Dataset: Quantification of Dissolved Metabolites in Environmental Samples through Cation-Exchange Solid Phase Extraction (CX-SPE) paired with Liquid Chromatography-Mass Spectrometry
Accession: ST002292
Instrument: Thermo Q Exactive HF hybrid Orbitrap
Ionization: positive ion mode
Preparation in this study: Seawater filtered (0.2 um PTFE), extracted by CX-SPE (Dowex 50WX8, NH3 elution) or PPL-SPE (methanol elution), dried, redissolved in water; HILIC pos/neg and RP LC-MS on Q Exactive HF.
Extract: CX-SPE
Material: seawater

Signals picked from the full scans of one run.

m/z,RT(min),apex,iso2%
121.029,1.95,4.2e4,-
256.166,1.95,3.9e4,-
299.161,1.95,3.6e4,-
137.107,1.95,2.5e4,-
154.050,1.97,6.7e4,-
121.065,1.97,5.3e4,-
229.155,1.97,4.3e4,-
302.306,1.97,3.8e4,-
394.234,1.97,3.4e4,-
461.273,1.97,2.6e4,-
194.129,1.97,2.4e4,-
196.155,1.98,5.1e4,-
286.012,2.00,1.2e5,-
285.181,2.00,1.0e5,-
186.149,2.00,9.6e4,-
128.071,2.00,9.1e4,-
209.138,2.00,8.2e4,-
143.107,2.00,7.8e4,-
121.086,2.00,7.7e4,-
193.134,2.00,7.5e4,-
222.113,2.00,7.0e4,-
224.186,2.00,5.6e4,-
130.065,2.00,4.7e4,-
316.176,2.00,4.1e4,-
199.144,2.00,3.6e4,-
93.034,2.00,3.0e4,-
287.208,2.00,2.7e4,-
257.165,2.00,2.7e4,-
315.301,2.00,2.5e4,-
107.086,2.01,6.0e4,-
298.156,2.01,5.1e4,-
218.139,2.01,4.0e4,-
339.265,2.01,3.8e4,-
178.058,2.01,2.4e4,-
343.296,2.03,7.7e4,-
185.118,2.03,7.5e4,-
284.207,2.03,6.6e4,-
202.087,2.03,6.4e4,-
173.129,2.03,5.2e4,-
667.161,2.03,5.1e4,-
85.065,2.03,4.4e4,-
151.092,2.03,4.1e4,-
171.102,2.03,3.5e4,-
198.055,2.03,3.5e4,-
436.343,2.03,2.8e4,-
247.166,2.03,2.8e4,-
195.088,2.03,2.6e4,-
102.055,2.03,2.2e4,-
296.170,2.04,4.7e4,-
145.076,2.04,4.0e4,-
89.080,2.04,3.4e4,-
458.025,2.04,3.2e4,-
438.179,2.04,2.5e4,-
111.044,2.06,7.6e4,-
153.102,2.06,6.7e4,-
355.935,2.06,4.1e4,-
297.160,2.06,2.8e4,-
226.053,2.06,2.6e4,-
149.014,2.06,2.2e4,-
216.159,2.07,8.9e4,-
275.278,2.07,3.0e4,-
449.338,2.07,3.0e4,-
297.050,2.09,4.9e4,-
173.071,2.09,3.6e4,-
164.007,2.09,3.5e4,-
113.060,2.09,3.4e4,-
331.202,2.09,3.1e4,-
141.091,2.09,2.2e4,-
157.084,2.11,7.4e4,-
152.128,2.11,7.0e4,-
402.234,2.11,3.5e4,-
722.510,2.11,3.1e4,-
134.097,2.11,2.8e4,-
281.150,2.11,2.4e4,-
75.094,2.11,1.9e4,-
214.050,2.12,9.3e4,-
96.081,2.12,9.0e4,-
230.970,2.12,8.8e4,-
274.213,2.12,4.1e4,-
151.112,2.12,3.8e4,-
174.092,2.12,3.6e4,-
399.972,2.12,3.1e4,-
197.165,2.12,3.1e4,-
678.997,2.12,2.8e4,-
133.086,2.14,1.2e5,-
103.087,2.14,1.1e5,-
123.056,2.14,8.7e4,-
177.112,2.14,6.9e4,-
442.058,2.14,6.9e4,-
194.064,2.14,6.8e4,-
271.996,2.14,3.8e4,-
653.145,2.14,3.7e4,-
182.139,2.14,3.7e4,-
156.077,2.14,2.8e4,-
398.125,2.14,2.7e4,-
382.201,2.14,2.7e4,-
143.118,2.15,7.3e4,-
146.118,2.15,3.8e4,-
81.071,2.17,4.3e4,-
401.248,2.17,4.2e4,-
